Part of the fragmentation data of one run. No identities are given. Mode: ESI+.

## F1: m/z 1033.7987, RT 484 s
mass	Abundance
413.2643	0.310
414.2700	0.012
642.5767	0.169
643.5251	1.000
1033.8071	0.782

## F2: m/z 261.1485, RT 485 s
mass	Abundance
88.1156	0.050
98.9767	1.000
99.9823	0.423
140.0038	0.434
141.0035	0.440
159.0002	0.400
159.0303	0.386
159.9995	0.401
160.0330	0.368
200.0248	0.299
201.0582	0.338
201.0638	0.225
219.1262	0.157

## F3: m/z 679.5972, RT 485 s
mass	Abundance
59.0632	0.465
60.0671	0.017
102.1313	0.028
262.2543	0.025
369.3361	0.024
380.2683	0.024
395.3601	0.025
581.5327	0.173
602.5185	0.023
602.5771	0.103
603.5886	0.076
612.5200	0.023
620.5812	0.080
623.3840	0.015
644.5367	0.024
662.4629	0.016
662.5750	0.093
663.4514	0.016
679.5995	1.000

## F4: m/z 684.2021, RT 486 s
mass	Abundance
147.0643	0.011
207.0331	0.019
221.0865	0.026
266.9919	0.010
281.0489	0.033
295.1035	0.013
341.0157	0.144
355.0670	0.115
355.1040	0.005
400.9878	0.012
429.0880	0.228
439.3791	0.006
489.0613	0.011
616.1763	0.012
616.1924	0.032
649.5504	0.010
667.1475	0.010
667.4765	0.017
684.1959	1.000

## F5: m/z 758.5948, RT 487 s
mass	Abundance
184.0728	0.636
311.2580	0.035
313.2737	0.031
322.3410	0.034
335.3239	0.049
339.2893	1.000
367.3249	0.048
392.2867	0.034
395.3557	0.031
420.3231	0.595
462.2884	0.070
617.5839	0.414
740.5847	0.088

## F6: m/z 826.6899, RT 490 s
mass	Abundance
184.0733	0.214
391.2928	0.013
646.6462	0.012
654.6102	0.098
655.6224	0.017
767.5940	0.013
768.5764	0.019
778.6020	0.207
779.5841	0.012
779.6169	0.014
797.6851	0.021
808.6651	0.013
808.6924	0.011
815.6971	1.000
816.6920	0.096
816.7192	0.024

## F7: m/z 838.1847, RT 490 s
mass	Abundance
654.6122	0.468
655.6171	0.449
778.6039	0.716
779.6067	1.000
838.1796	0.245

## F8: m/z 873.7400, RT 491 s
mass	Abundance
184.0732	0.155
648.6337	0.012
786.6017	0.050
810.6865	0.010
814.5661	0.010
815.6969	1.000
838.6702	0.015

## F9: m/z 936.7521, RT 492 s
mass	Abundance
184.0716	0.054
792.5964	0.022
838.6528	0.010
838.6818	0.033
850.6663	0.012
851.6754	0.193
876.6227	0.017
876.6826	0.014
878.6932	1.000
918.6974	0.010
936.7425	0.322

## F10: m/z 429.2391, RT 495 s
mass	Abundance
59.0611	0.011
88.1143	0.035
89.1207	0.012
102.1229	0.014
149.1018	0.013
163.1112	0.047
165.0905	0.298
173.1301	0.010
175.1074	0.015
177.0931	0.033
179.1050	0.010
187.1560	0.013
191.1049	0.055
219.1356	0.029
233.1582	0.030
261.1800	0.012
275.1961	0.016
303.2283	0.026
345.2907	0.009
383.3488	0.019
411.3751	0.020
429.2395	1.000

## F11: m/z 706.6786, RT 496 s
mass	Abundance
59.0630	0.106
59.0745	0.017
88.1111	0.029
184.0717	0.035
316.1757	0.020
369.3632	0.028
629.5343	0.018
644.7714	0.019
648.6245	0.028
706.6863	1.000

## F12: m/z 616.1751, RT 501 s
mass	Abundance
88.1128	0.016
102.1307	0.010
250.2521	0.007
262.2529	0.068
280.2606	0.010
313.2735	0.016
314.2778	0.023
315.2781	0.012
327.2857	0.011
328.2870	0.013
329.2960	0.022
341.3103	0.013
342.3074	0.028
343.3096	0.026
498.1487	0.024
557.1662	0.086
580.5347	0.019
581.3755	0.007
581.5409	0.128
598.5932	0.027
599.5562	0.008
616.1741	1.000

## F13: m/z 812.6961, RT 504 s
mass	Abundance
184.0721	0.035
252.2679	0.010
264.2677	0.176
282.2802	0.014
602.6212	0.014
614.6185	0.100
616.6290	0.013
627.5285	0.026
632.6294	0.416
650.6398	0.057
671.6307	0.025
752.5967	0.025
794.6813	1.000
812.6892	0.690

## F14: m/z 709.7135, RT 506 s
mass	Abundance
88.1134	0.316
264.2689	0.024
586.5909	0.014
604.6002	0.154
622.6108	0.066
632.6273	0.008
670.6132	0.007
709.7145	1.000

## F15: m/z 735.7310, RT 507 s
mass	Abundance
88.1135	0.332
264.2683	0.029
612.6013	0.014
630.6136	0.219
648.6265	0.091
735.7310	1.000

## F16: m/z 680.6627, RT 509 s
mass	Abundance
59.0631	0.083
277.2172	0.006
295.2296	0.009
337.2699	0.011
369.3544	0.043
383.3162	0.030
385.3403	0.010
407.3120	0.036
409.3225	0.007
409.3445	0.009
495.2639	0.050
551.3271	0.062
575.5004	0.022
604.6068	0.024
607.3856	0.088
645.5472	0.012
645.5839	0.017
662.6437	0.011
663.4492	0.297
663.5419	0.008
663.5745	0.010
680.6597	1.000

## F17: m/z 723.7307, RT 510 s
mass	Abundance
102.1275	0.208
135.1192	0.024
161.1333	0.041
189.1638	0.023
236.2393	0.028
260.2384	0.029
301.2183	0.034
319.2269	0.112
320.2277	0.070
355.1856	0.030
368.3307	0.024
369.3515	0.728
370.3516	1.000
604.5919	0.026
606.6002	0.034
608.5695	0.063
663.4494	0.051
670.5545	0.035
688.5677	0.164
705.6000	0.049
706.4968	0.048
723.7334	0.523

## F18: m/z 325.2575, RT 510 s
mass	Abundance
84.0829	0.087
88.1134	1.000
127.0876	0.042
180.1794	0.037
183.0822	0.075
196.1102	0.052
196.1482	0.039
197.1239	0.039
208.1651	0.113
208.1753	0.060
223.1069	0.111
224.1131	0.097
224.1736	0.139
238.1545	0.203
238.1751	0.043
242.1658	0.072
242.1838	0.115
242.2004	0.043
264.9996	0.075
283.1750	0.093
308.2496	0.097
308.2691	0.097

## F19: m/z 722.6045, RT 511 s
mass	Abundance
102.1297	0.015
135.1168	0.019
147.1164	0.037
149.1310	0.018
161.1297	0.031
175.1449	0.019
189.1637	0.019
201.1601	0.014
203.1747	0.017
215.1754	0.017
243.2113	0.025
247.2408	0.014
259.2419	0.017
301.2150	0.038
319.2284	0.086
369.3507	1.000
607.5714	0.018
631.6245	0.015
687.5701	0.140
705.4796	0.038
705.5641	0.037
722.5994	0.706

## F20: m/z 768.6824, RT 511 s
mass	Abundance
88.0746	0.006
88.1132	0.149
184.0719	0.014
389.3018	0.006
579.5294	0.014
579.5537	0.012
627.5245	0.009
670.6230	0.006
768.6785	1.000

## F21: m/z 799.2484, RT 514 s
mass	Abundance
59.0645	0.077
113.1336	0.018
149.0230	0.150
150.0279	0.040
167.0337	0.068
168.0348	0.018
184.0712	0.039
261.1490	0.019
279.1607	0.055
280.1634	0.034
391.2826	0.417
392.2871	0.527
409.3056	0.045
695.5453	0.016
695.6219	0.065
698.6180	0.019
737.6052	0.019
739.4177	0.017
739.5057	0.014
766.5366	0.029
781.6774	0.052
799.2458	1.000

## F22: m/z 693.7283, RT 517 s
mass	Abundance
59.0642	0.093
88.1145	0.470
264.2669	0.112
293.3038	0.151
314.2847	0.070
339.2892	0.072
340.2968	0.154
369.2565	0.107
370.3559	0.113
397.2872	0.202
579.5335	0.071
606.6012	0.105
607.6237	0.218
630.6369	0.074
645.6390	0.125
648.6227	0.175
657.6185	0.151
657.6500	0.126
658.5869	1.000
675.6367	0.596
675.6650	0.213
676.5797	0.179

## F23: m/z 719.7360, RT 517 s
mass	Abundance
88.1129	0.251
282.2764	0.095
283.2798	0.070
339.2892	0.090
340.2852	0.034
340.2979	0.053
369.3547	0.052
370.3399	0.028
370.3595	0.043
604.5381	0.036
614.6228	0.036
618.6138	0.114
632.6177	0.069
632.6497	0.078
651.6177	0.036
659.6168	0.042
660.1211	0.032
701.5425	0.023
701.6021	0.037
701.6152	0.023
702.6831	0.054
719.7302	1.000

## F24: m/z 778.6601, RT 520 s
mass	Abundance
100.1140	0.012
193.0144	0.032
209.0100	0.015
221.0470	0.137
237.0423	0.031
461.2928	0.052
473.3283	0.223
489.3176	0.019
491.3327	0.030
658.6056	0.015
701.5720	0.012
710.3551	0.012
713.5807	0.033
718.6170	0.016
725.6066	0.097
731.5869	0.013
743.6195	0.799
760.6307	0.011
760.6603	0.018
760.7474	0.021
761.6285	0.119
778.6592	1.000

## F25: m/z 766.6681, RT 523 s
mass	Abundance
88.1132	0.161
171.1154	0.007
282.2779	0.013
308.2930	0.016
338.2096	0.007
361.2711	0.011
387.2853	0.010
581.5405	0.011
766.6680	1.000

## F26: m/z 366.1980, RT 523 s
mass	Abundance
84.0845	0.018
88.1128	0.544
101.0631	0.010
199.0795	0.019
201.0445	0.120
223.1059	0.038
264.1673	0.016
278.2128	0.022
279.0927	1.000
279.1824	0.017
282.1535	0.023
282.1821	0.066
283.2135	0.023
324.1916	0.024
331.2568	0.018
349.2649	0.025
349.2905	0.016
366.2034	0.256

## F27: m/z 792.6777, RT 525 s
mass	Abundance
88.1134	0.217
184.0756	0.022
308.2939	0.037
310.3141	0.010
387.2872	0.042
389.3135	0.011
603.5257	0.008
607.5719	0.017
651.5375	0.022
732.6083	0.007
775.7326	0.014
792.6780	1.000

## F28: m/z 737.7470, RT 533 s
mass	Abundance
88.1141	0.532
264.2680	0.060
282.2780	0.010
602.6237	0.007
614.6215	0.030
632.6314	0.372
650.6425	0.157
702.5743	0.012
735.3917	0.012
737.7447	1.000

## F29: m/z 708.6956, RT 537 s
mass	Abundance
59.0630	0.076
88.1144	0.045
313.2753	0.028
361.3082	0.046
369.3457	0.027
370.3591	0.022
385.3453	0.053
409.3304	0.080
411.3480	0.060
435.3448	0.110
437.3616	0.057
463.3741	0.063
549.4855	0.333
593.5073	0.022
593.5419	0.024
647.4564	0.042
650.6473	0.021
673.5441	0.022
673.6011	0.082
690.5974	0.021
691.6004	0.025
708.6963	1.000

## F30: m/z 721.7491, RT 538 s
mass	Abundance
88.1135	0.330
369.3518	0.050
370.3541	0.061
397.2736	0.698
634.6479	0.151
721.7526	1.000

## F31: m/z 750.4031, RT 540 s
mass	Abundance
88.1135	0.056
310.3091	0.042
617.1710	0.012
709.3765	1.000
750.4040	0.187

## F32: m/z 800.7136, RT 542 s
mass	Abundance
88.1145	0.010
102.1289	0.120
149.0243	0.010
150.0228	0.008
167.0347	0.007
184.0735	0.019
391.2748	0.014
391.2900	0.010
392.2878	0.044
393.2890	0.032
408.3247	0.008
575.5239	0.006
686.6560	0.009
696.6273	0.052
699.4719	0.011
699.5910	0.023
701.5907	0.011
740.5348	0.008
782.5521	0.009
783.5847	0.007
783.6855	0.010
800.7079	1.000

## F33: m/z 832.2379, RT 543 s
mass	Abundance
184.0720	0.013
207.0306	0.007
221.0826	0.026
281.0499	0.057
295.1035	0.006
341.0180	0.014
355.0702	0.184
400.9821	0.005
415.0345	0.018
429.0868	0.029
489.0552	0.006
503.1027	0.035
577.1147	0.006
577.1347	0.011
623.4927	0.005
649.5143	0.014
725.3538	0.006
772.5352	0.005
772.5933	0.015
773.5212	0.007
815.6530	0.007
832.2336	1.000

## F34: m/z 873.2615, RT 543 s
mass	Abundance
59.0642	0.036
88.1135	0.010
184.0731	0.038
552.3847	0.008
575.5014	0.013
576.5181	0.006
672.5118	0.015
686.6273	0.016
688.6648	0.012
703.5936	0.013
753.3987	0.013
772.6010	0.010
786.5978	0.341
788.5751	0.010
813.4264	0.024
813.5129	0.010
813.5894	0.027
815.6165	0.013
855.7259	0.007
855.7507	0.007
856.6427	0.007
873.2606	1.000

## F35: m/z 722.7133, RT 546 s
mass	Abundance
59.0631	0.071
339.2873	0.007
369.3498	0.014
449.3626	0.008
452.2198	0.006
493.4193	0.007
505.4294	0.007
521.4559	0.027
522.5211	0.015
540.5355	0.008
549.4772	0.007
581.5387	0.010
607.5682	0.030
623.6590	0.006
646.6516	0.023
664.6558	0.013
687.6074	0.007
687.6453	0.011
704.6857	0.013
705.4936	0.012
705.5186	0.007
722.7094	1.000

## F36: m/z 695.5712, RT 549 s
mass	Abundance
309.2375	0.014
327.2421	0.036
369.3515	0.169
579.5356	0.018
580.5362	1.000
678.5073	0.014
695.5637	0.804

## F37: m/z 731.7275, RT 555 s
mass	Abundance
73.0795	0.011
74.0986	0.193
88.1130	0.014
184.0745	0.042
265.2675	0.012
341.2260	0.014
369.3538	0.054
369.3676	0.009
370.3554	0.038
640.6318	0.031
713.5694	0.013
713.7024	0.069
731.7179	1.000

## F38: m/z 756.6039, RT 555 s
mass	Abundance
100.1132	0.009
337.2405	0.173
355.2504	0.005
397.2916	0.018
416.3074	0.009
525.4770	0.007
696.5844	0.315
756.6042	1.000

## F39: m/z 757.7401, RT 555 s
mass	Abundance
83.0865	0.010
100.1126	0.246
337.2394	0.067
338.2436	0.051
389.2669	0.006
398.2900	0.005
696.5828	0.021
697.5844	0.198
755.1479	0.005
757.7410	1.000

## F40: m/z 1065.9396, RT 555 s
mass	Abundance
113.1337	0.017
149.0231	0.094
167.0329	0.032
261.1473	0.028
279.1597	0.072
360.3516	0.044
391.2834	1.000
392.2876	0.014
408.3134	0.032
639.6287	0.012
640.6241	0.660
658.6374	0.042
675.6609	0.303
1048.8588	0.011
1065.9342	0.351

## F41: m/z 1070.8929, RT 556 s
mass	Abundance
413.2643	0.758
414.2697	0.011
663.4501	0.023
680.6163	0.828
969.8271	0.012
1070.8884	1.000

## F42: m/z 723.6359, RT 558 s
mass	Abundance
59.0633	0.081
88.1128	0.219
339.2878	0.013
423.3820	0.011
424.3756	0.014
495.2747	0.006
551.3300	0.005
607.3921	0.009
608.5550	0.010
608.5788	0.015
618.6506	0.010
636.6642	0.064
660.6428	0.005
660.6643	0.007
663.4515	0.047
663.5616	0.015
688.6309	0.058
706.4943	0.013
721.4572	0.008
723.6375	1.000

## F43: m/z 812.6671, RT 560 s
mass	Abundance
184.0721	0.018
197.0799	0.012
339.2890	0.009
491.4077	0.042
493.4233	0.109
513.3931	0.022
515.4094	0.013
517.4274	0.009
519.4409	0.008
541.4254	0.015
547.4723	0.014
567.4394	0.010
569.4510	0.015
573.4844	0.021
597.4874	0.018
599.5018	0.012
601.5142	0.017
623.5027	0.020
625.5135	0.011
627.5372	0.010
795.6412	0.056
812.6682	1.000

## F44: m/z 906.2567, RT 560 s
mass	Abundance
147.0657	0.005
207.0301	0.009
221.0837	0.028
266.9968	0.006
281.0498	0.032
295.1023	0.012
341.0164	0.038
355.0692	0.101
369.1195	0.006
415.0361	0.009
429.0868	0.158
489.0532	0.006
503.1045	0.015
889.2244	0.015
906.2547	1.000

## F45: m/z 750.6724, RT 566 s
mass	Abundance
88.1135	0.209
451.3757	0.006
477.3946	0.010
479.4087	0.007
493.4225	0.005
521.4589	0.005
549.4860	0.025
575.4990	0.005
577.5151	0.008
750.6715	1.000

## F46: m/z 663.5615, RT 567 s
mass	Abundance
135.1160	0.015
147.1160	0.017
161.1318	0.020
179.1431	0.017
215.1750	0.012
233.2277	0.012
243.2091	0.016
257.2255	0.011
259.2411	0.012
277.2158	0.101
287.2781	0.013
293.2067	0.013
294.2119	0.015
295.2262	0.242
369.3507	0.716
439.2007	0.015
495.2620	0.044
551.3270	0.039
562.4007	0.048
576.4150	0.059
607.3870	0.041
663.5626	1.000

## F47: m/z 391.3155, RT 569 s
mass	Abundance
57.0730	0.022
71.0876	0.036
113.1333	0.026
121.0292	0.018
149.0234	1.000
167.0340	0.139
261.1479	0.025
279.1590	0.088

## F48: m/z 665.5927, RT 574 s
mass	Abundance
161.1280	0.070
239.2429	0.053
275.1473	0.056
277.2161	0.057
279.2332	0.085
297.2377	0.218
301.1676	0.103
313.2673	0.253
369.3499	1.000
383.3297	0.125
483.3652	0.056
516.5123	0.058
545.3199	0.119
564.4049	0.061
578.4161	0.123
630.5397	0.611
630.5751	0.064
647.5762	0.065
647.6335	0.525
647.6882	0.292
648.5518	0.108
648.6992	0.087

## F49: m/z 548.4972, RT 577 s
mass	Abundance
88.1134	0.022
102.1296	0.051
107.0495	0.176
149.0602	0.333
163.1093	0.050
167.0712	0.223
219.1630	0.011
219.1726	0.043
414.2823	0.022
419.3482	0.844
451.3941	0.016
461.2758	0.024
475.4149	0.866
489.2372	0.057
531.4719	0.237
548.4993	1.000

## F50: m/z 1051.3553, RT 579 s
mass	Abundance
88.1138	0.222
102.1269	0.019
184.0741	0.226
185.0787	0.060
262.2617	0.023
413.2617	0.029
647.4995	0.018
794.6473	0.041
846.6571	0.042
914.5050	0.033
966.8024	0.045
986.5009	0.023
991.4373	0.068
991.5812	0.057
991.7876	0.023
999.7822	0.023
1000.7912	0.061
1000.8401	0.023
1016.8180	0.038
1016.8461	0.057
1033.8870	0.046
1051.3553	1.000

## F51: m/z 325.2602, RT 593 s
mass	Abundance
85.0443	0.073
88.1132	1.000
137.0767	0.041
165.1336	0.036
180.1815	0.065
181.0585	0.056
182.0612	0.028
196.1441	0.044
208.1678	0.064
222.9825	0.052
223.1074	0.119
224.1377	0.062
238.1536	0.229
242.1520	0.022
242.1889	0.151
264.9855	0.096
265.9563	0.045
266.1531	0.068
266.1732	0.034
283.1709	0.058
307.2389	0.085
325.2602	0.330

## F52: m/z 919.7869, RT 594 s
mass	Abundance
311.2444	0.082
312.2452	0.050
313.2721	0.186
314.2742	0.081
573.4846	0.657
574.4878	1.000
576.5012	0.052
597.4847	0.233
598.4871	0.556
599.4994	0.287
600.5032	0.516
621.4807	0.045
622.4890	0.082
623.4961	0.132
624.5026	0.308
645.4796	0.161
646.4867	0.369
647.5025	0.052
648.5047	0.132
884.7230	0.054
902.7249	0.605
916.8156	0.057

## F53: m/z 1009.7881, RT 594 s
mass	Abundance
59.0621	0.032
88.1120	0.009
599.4934	0.045
623.5007	0.031
623.5270	0.011
625.5204	0.018
823.6523	0.013
851.6966	0.019
866.6871	0.013
924.7065	0.460
927.7387	0.020
929.6348	0.007
944.7660	0.007
949.6721	0.068
949.7097	0.068
949.7394	0.056
950.6935	0.030
951.6483	0.009
951.7261	0.101
965.7104	0.014
991.7998	0.007
1009.7812	1.000

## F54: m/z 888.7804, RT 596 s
mass	Abundance
88.1136	0.087
575.5044	0.041
577.5167	1.000
589.4772	0.025
601.5183	0.015
603.5397	0.014
615.4973	0.042
871.7294	0.220

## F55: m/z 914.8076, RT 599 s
mass	Abundance
88.1136	0.130
339.2898	0.005
577.5175	0.017
599.4976	0.013
601.5203	0.021
603.5327	0.459
615.4969	0.028
897.7484	0.098
914.7988	1.000

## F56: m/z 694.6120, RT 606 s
mass	Abundance
149.1336	0.010
153.0863	0.013
191.1066	0.011
191.1768	0.016
205.1185	0.014
219.1370	0.019
253.2521	0.013
265.2505	0.015
407.2535	0.022
417.3363	0.024
457.3637	0.037
485.4010	0.012
539.4437	0.011
579.5314	1.000
621.5039	0.010
677.4993	0.016
677.5736	0.081
677.7069	0.011
694.6061	0.363

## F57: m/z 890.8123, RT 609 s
mass	Abundance
88.1134	0.130
575.4998	0.027
577.5172	0.059
579.5294	0.066
603.5306	0.023
617.5071	0.009
873.7408	0.056
890.8023	1.000

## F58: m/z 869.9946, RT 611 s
mass	Abundance
88.1152	0.138
231.1727	0.134
548.4816	0.985
549.4724	0.573
551.5040	0.207
553.5061	0.138
565.8167	0.140
571.4697	0.397
578.5088	0.212
596.4632	0.287
599.4943	0.216
852.6958	1.000

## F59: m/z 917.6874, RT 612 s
mass	Abundance
88.1135	0.343
89.1161	0.038
325.2075	0.017
575.5042	0.029
601.5184	0.016
602.5210	0.026
604.5349	0.030
605.5463	0.093
606.5490	0.183
639.4926	0.025
661.4222	0.031
851.6976	0.017
877.7211	0.048
899.8618	0.021
900.7728	0.041
917.6943	1.000

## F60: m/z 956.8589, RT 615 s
mass	Abundance
88.1136	0.006
100.1144	0.006
102.1285	0.184
599.4943	0.006
601.5091	0.005
939.7618	0.046
956.8522	1.000

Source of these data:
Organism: Homo sapiens
Material: plasma
Treatment: rest
Method: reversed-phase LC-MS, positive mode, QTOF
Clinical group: scleroderma, low risk of PAH
Project: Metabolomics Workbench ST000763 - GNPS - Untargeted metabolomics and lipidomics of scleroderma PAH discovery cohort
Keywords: Metabolomics Workbench, ST000763, MS analysis
